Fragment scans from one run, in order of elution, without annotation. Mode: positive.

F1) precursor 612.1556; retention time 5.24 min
207.0294; 12
223.0623; 26
265.0175; 4
266.9992; 9
281.0508; 100
297.0822; 55
299.0534; 6
299.0680; 6
355.0686; 79
355.0889; 8
371.1004; 14
373.0775; 9
487.0384; 3
520.4738; 3
595.1303; 18
595.1576; 7
612.1606; 50

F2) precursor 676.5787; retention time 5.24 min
125.0002; 3
184.0734; 100
185.0761; 26
616.1735; 4
658.5359; 5

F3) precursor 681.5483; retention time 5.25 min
468.4843; 2
474.4718; 1
492.4785; 1
495.2681; 1
498.4846; 12
621.2921; 1
621.3159; 1
621.4100; 1
622.4799; 28
623.3536; 1
664.4611; 4
681.5489; 100

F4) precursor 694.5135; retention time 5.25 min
74.0982; 2
155.0124; 2
220.1820; 1
240.1325; 1
280.2579; 2
448.7807; 2
449.2802; 2
474.4661; 6
492.4821; 9
579.5375; 52
621.3406; 6
628.4012; 1
654.4254; 1
664.9694; 5
664.9883; 7
694.5167; 100

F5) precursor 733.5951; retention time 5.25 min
184.0731; 38
429.3630; 4
429.3756; 6
616.1614; 7
638.1539; 9
675.5466; 100
715.5791; 3

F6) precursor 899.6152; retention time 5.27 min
100.1135; 7
514.4586; 1
615.4886; 1
616.1708; 1
638.4527; 4
697.5250; 13
698.5238; 8
698.5460; 2
734.3308; 2
736.4362; 1
795.4716; 2
795.4996; 12
837.4351; 4
837.4760; 1
839.4567; 8
839.5542; 2
864.5242; 2
899.6260; 100

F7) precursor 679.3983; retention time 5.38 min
59.0627; 9
124.9961; 3
184.0723; 100
185.0754; 18
560.1819; 4
619.1865; 18
621.3512; 5
677.3396; 6

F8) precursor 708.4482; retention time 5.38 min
59.0684; 4
88.1136; 86
421.2423; 5
519.5117; 15
524.5020; 11
525.5046; 71
617.1602; 6
621.3322; 15
621.3665; 25
648.4866; 13
648.5070; 8
649.4075; 6
649.4907; 100
691.3682; 6

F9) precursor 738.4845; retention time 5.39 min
88.1137; 15
118.1222; 3
184.0706; 4
185.0749; 1
292.2283; 3
540.4593; 13
540.5097; 1
623.4825; 2
664.4722; 8
679.5203; 1
680.5354; 3
721.4453; 2
738.4794; 100

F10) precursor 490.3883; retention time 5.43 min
59.0621; 1
83.0875; 4
100.1137; 47
147.0841; 1
149.0258; 2
165.0912; 34
167.0682; 1
179.1117; 2
391.2879; 7
407.2597; 2
427.3908; 3
429.3643; 8
429.3855; 4
431.3513; 6
473.3979; 2
490.3901; 100

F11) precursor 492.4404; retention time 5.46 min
74.1009; 3
88.1116; 4
100.1115; 3
100.1153; 3
101.1061; 4
102.1290; 100
165.0941; 6
251.0500; 18
307.1081; 22
307.1367; 5
325.2133; 4
363.1740; 44
391.2912; 7
418.3637; 7
419.2292; 20
419.2461; 7
429.3723; 69
447.3560; 4
475.2959; 65
492.4398; 68

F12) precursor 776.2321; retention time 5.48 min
147.0667; 1
184.0737; 2
207.0311; 2
221.0830; 1
223.0627; 5
267.0011; 5
281.0505; 13
297.0821; 5
315.0920; 1
341.0192; 12
355.0695; 33
371.1003; 37
389.1121; 2
415.0305; 1
429.0872; 18
445.1185; 21
503.1088; 13
519.1343; 5
616.1708; 2
617.1829; 5
725.1641; 1
741.1950; 14
759.2041; 1
776.2292; 100

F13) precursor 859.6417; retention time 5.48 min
413.2654; 100
469.3339; 4
469.3626; 15

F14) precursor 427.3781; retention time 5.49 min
57.0747; 3
59.0627; 12
109.1019; 2
119.0859; 6
121.1034; 17
139.1140; 28
149.1347; 7
165.0898; 10
185.1169; 64
324.3107; 11
367.1973; 11
410.4168; 24
427.3820; 100

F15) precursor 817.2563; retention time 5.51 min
59.0635; 8
179.1064; 19
184.0615; 1
219.1745; 32
220.1741; 1
233.1885; 1
234.1918; 2
318.1812; 1
346.1782; 5
470.2298; 4
526.2888; 5
564.3188; 3
614.1611; 3
617.1694; 3
632.3300; 10
632.3530; 5
688.3923; 6
688.4240; 2
697.5361; 3
699.5449; 2
723.5588; 6
744.4708; 17
755.1536; 1
782.4846; 1
799.6714; 1
800.5049; 17
800.5290; 11
817.2574; 100

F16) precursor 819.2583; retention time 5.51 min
59.0644; 8
180.1049; 2
184.0736; 3
219.1752; 5
220.1728; 3
221.1889; 2
616.1434; 2
616.1797; 32
617.1957; 4
699.5412; 1
715.4833; 3
759.4983; 7
759.5408; 4
802.5255; 24
819.2574; 100

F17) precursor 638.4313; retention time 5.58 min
88.1136; 25
223.0524; 1
279.1137; 1
453.1200; 1
509.1822; 7
565.2514; 5
621.3059; 40
638.4316; 100

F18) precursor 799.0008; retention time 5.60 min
146.9808; 7
184.0729; 93
391.2855; 100
392.2886; 24

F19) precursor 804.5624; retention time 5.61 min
184.0737; 1
203.1428; 1
204.1468; 1
219.1743; 43
220.1781; 45
221.1809; 20
222.1826; 4
731.4724; 2
787.5344; 17
804.5599; 100

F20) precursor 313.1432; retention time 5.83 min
59.0620; 2
65.0410; 6
91.0552; 85
121.0276; 5
149.0224; 100
170.1198; 4
205.0848; 23
229.1538; 2
239.0687; 5
271.9412; 3
313.1476; 62

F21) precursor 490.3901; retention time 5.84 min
83.0882; 6
88.1139; 2
100.1131; 60
137.0961; 1
149.0190; 2
165.0870; 3
165.1028; 2
233.1451; 2
407.2047; 2
430.3739; 17
445.3507; 2
455.3923; 5
490.3912; 100

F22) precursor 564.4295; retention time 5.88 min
59.0619; 4
88.1137; 3
120.9955; 24
133.0863; 3
193.0096; 3
289.1832; 15
547.3987; 66
549.4371; 14
564.4320; 100

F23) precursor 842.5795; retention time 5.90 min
59.0651; 5
184.0774; 4
653.5494; 1
666.4818; 5
725.5562; 11
726.5598; 4
784.5881; 12
839.8773; 1
842.5739; 100

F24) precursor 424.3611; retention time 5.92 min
89.0620; 12
133.0857; 18
177.1095; 3
195.1203; 2
239.1487; 93
406.3015; 7
407.3396; 38
407.3812; 7
424.3628; 100

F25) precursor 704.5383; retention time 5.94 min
86.0982; 3
125.0001; 7
184.0725; 100
185.0754; 45
686.5672; 13
702.3257; 4

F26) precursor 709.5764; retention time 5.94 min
184.0734; 1
496.5145; 3
502.4947; 1
526.5112; 12
650.5078; 27
686.5615; 1
707.3099; 1
709.5844; 100

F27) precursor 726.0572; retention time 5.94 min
146.9816; 2
542.4904; 31
543.4933; 49
666.4843; 44
667.4858; 100
726.0554; 7

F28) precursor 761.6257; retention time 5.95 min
184.0733; 23
703.5745; 100
761.6155; 27

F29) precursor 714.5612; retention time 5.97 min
184.0731; 32
542.4883; 15
543.4956; 2
573.4835; 9
666.4796; 31
667.4855; 5
703.5727; 100
704.5767; 17
714.5579; 30

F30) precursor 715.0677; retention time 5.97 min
184.0728; 65
185.0757; 6
502.4977; 4
520.5078; 3
542.4903; 30
543.4946; 19
573.4762; 3
574.4856; 3
666.4802; 42
667.4846; 37
668.4954; 3
685.5208; 3
685.5582; 2
703.5720; 100
704.5718; 94
705.5822; 8
715.0576; 35

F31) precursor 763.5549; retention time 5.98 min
143.1622; 2
184.0723; 30
185.0758; 7
186.0774; 4
310.3104; 6
542.5055; 3
578.5278; 5
580.4868; 4
616.1730; 42
622.4845; 3
666.4833; 6
703.6201; 5
704.5076; 3
704.5810; 15
704.6144; 2
705.5825; 100
714.5400; 2
725.5572; 20
726.5424; 2
733.5276; 8
734.0411; 6
746.5690; 2
763.5572; 64

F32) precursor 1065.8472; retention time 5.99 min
184.0741; 15
542.4960; 6
666.4839; 14
703.5734; 100
704.5780; 13
725.5566; 72
726.5585; 7
1065.8457; 60

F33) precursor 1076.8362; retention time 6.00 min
542.4864; 8
666.4801; 22
667.4802; 3
725.5546; 100
726.5568; 13
1076.8319; 41

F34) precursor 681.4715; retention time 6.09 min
115.0539; 1
119.0860; 21
133.0736; 1
352.2833; 1
545.3812; 1
561.3793; 3
561.3990; 1
663.4835; 1
664.4568; 2
681.4734; 100

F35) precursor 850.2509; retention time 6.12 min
147.0679; 1
184.0731; 2
207.0334; 1
221.0876; 1
223.0630; 3
267.0009; 5
281.0510; 9
297.0817; 4
341.0191; 12
355.0694; 38
371.1017; 28
389.1093; 1
415.0345; 2
429.0882; 14
445.1195; 15
463.1270; 2
503.1033; 5
519.1434; 2
577.1277; 2
752.5822; 2
799.1763; 1
815.2140; 11
850.2488; 100

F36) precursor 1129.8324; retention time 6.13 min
568.4969; 2
569.5092; 1
666.4786; 5
667.4803; 3
692.4903; 8
693.4840; 3
693.5093; 3
703.4434; 2
703.5944; 2
725.5587; 26
726.5380; 2
726.5643; 9
727.5421; 2
727.5645; 2
728.5164; 4
729.5834; 5
730.6030; 3
731.6060; 1
751.5667; 40
752.5695; 19
778.5200; 4
779.5505; 5
804.5097; 2
804.5585; 5
805.5247; 2
1098.8328; 2
1099.3156; 4
1129.8370; 100

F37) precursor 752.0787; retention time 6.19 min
568.5074; 52
569.5097; 58
692.4972; 64
693.5001; 100
725.5610; 5
752.0804; 6

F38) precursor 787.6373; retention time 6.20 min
184.0725; 49
185.0774; 3
207.9979; 23
579.5266; 3
580.5372; 11
602.5054; 3
602.5428; 2
668.5054; 5
700.4971; 5
711.5859; 2
727.5707; 43
729.5898; 100

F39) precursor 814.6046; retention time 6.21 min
184.0722; 38
628.5273; 3
629.5450; 100
673.5126; 3
756.5502; 69
806.5654; 83

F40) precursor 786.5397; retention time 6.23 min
120.9674; 4
184.0728; 100
207.9973; 69
579.5333; 40
601.5137; 18
645.4805; 31
667.4965; 4
699.4918; 12
726.5529; 9
727.4715; 7
732.5428; 3
743.4633; 20

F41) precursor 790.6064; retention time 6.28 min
184.0735; 32
605.5500; 13
732.5538; 100

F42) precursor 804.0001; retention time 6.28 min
86.0980; 3
146.9831; 10
166.0634; 2
184.0729; 100
185.0756; 15
621.4818; 62
621.5162; 11
717.6157; 10
745.4460; 7
745.4579; 12
745.4869; 48
745.5070; 7
782.5587; 42
783.5533; 40
783.5776; 42
783.6245; 8
784.5732; 62
803.9943; 4

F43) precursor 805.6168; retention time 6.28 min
184.0732; 29
621.4847; 2
622.4881; 6
623.5079; 1
645.4857; 1
717.5685; 1
717.6029; 1
718.5919; 9
732.5538; 3
745.4736; 1
746.4781; 5
769.4959; 1
782.5741; 3
787.6135; 2
803.0021; 1
805.6199; 100

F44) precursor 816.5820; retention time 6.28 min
184.0735; 18
185.0770; 1
219.1764; 1
621.4846; 1
631.5465; 1
631.5622; 2
697.4638; 1
717.5872; 2
729.5975; 2
732.5660; 1
733.5593; 2
743.4785; 1
756.5277; 1
758.5709; 10
799.5497; 2
804.5594; 1
806.5630; 5
807.5701; 16
808.5364; 2
808.5750; 10
809.5851; 5
816.5830; 100

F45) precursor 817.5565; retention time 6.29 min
184.0733; 38
185.0775; 4
219.1722; 2
517.3095; 3
645.4879; 12
646.4875; 4
717.5617; 2
717.5917; 9
718.5767; 4
759.5552; 6
759.5854; 12
769.4672; 9
769.4927; 11
770.4807; 6
806.5749; 100
807.5641; 13
807.5891; 9
809.5567; 4

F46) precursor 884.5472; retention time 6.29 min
184.0780; 4
184.9686; 1
202.9746; 2
262.0513; 22
554.2222; 1
607.5604; 2
623.4938; 2
645.4689; 3
645.4964; 3
754.5413; 2
782.5640; 6
783.5693; 13
783.6056; 4
784.5941; 10
824.4573; 1
824.4694; 3
884.5449; 100

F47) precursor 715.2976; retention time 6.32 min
184.0720; 100
185.0758; 15
355.0756; 21
574.5071; 26
600.5040; 7
616.1511; 8
616.1799; 75

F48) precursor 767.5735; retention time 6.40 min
184.0737; 30
185.0764; 2
582.5435; 2
626.5174; 3
758.5679; 100
759.5715; 96
760.5732; 8
767.5684; 19

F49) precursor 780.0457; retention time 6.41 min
146.9814; 6
184.0729; 47
185.0750; 6
575.5047; 15
597.4830; 61
721.4746; 82
758.5673; 65
759.5699; 100
760.5728; 49
761.5784; 2

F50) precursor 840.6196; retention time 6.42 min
184.0730; 12
655.5643; 16
782.5684; 100

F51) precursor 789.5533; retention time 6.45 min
184.0727; 10
185.0719; 2
186.0770; 1
313.2684; 1
478.3291; 11
479.3280; 1
502.3252; 7
526.3339; 2
575.4972; 2
597.4797; 1
599.4908; 1
604.5229; 1
604.5375; 6
606.5135; 3
640.3000; 1
649.4335; 2
661.4176; 3
716.5090; 1
721.4668; 1
730.5006; 1
737.4557; 2
758.5633; 1
760.5509; 1
780.5881; 1
781.5475; 1
782.5599; 2
787.0259; 1
789.5447; 100

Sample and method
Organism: Homo sapiens
Material: postmortem serum
Clinical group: control (non-SIDS death)
Method: positive mode
Data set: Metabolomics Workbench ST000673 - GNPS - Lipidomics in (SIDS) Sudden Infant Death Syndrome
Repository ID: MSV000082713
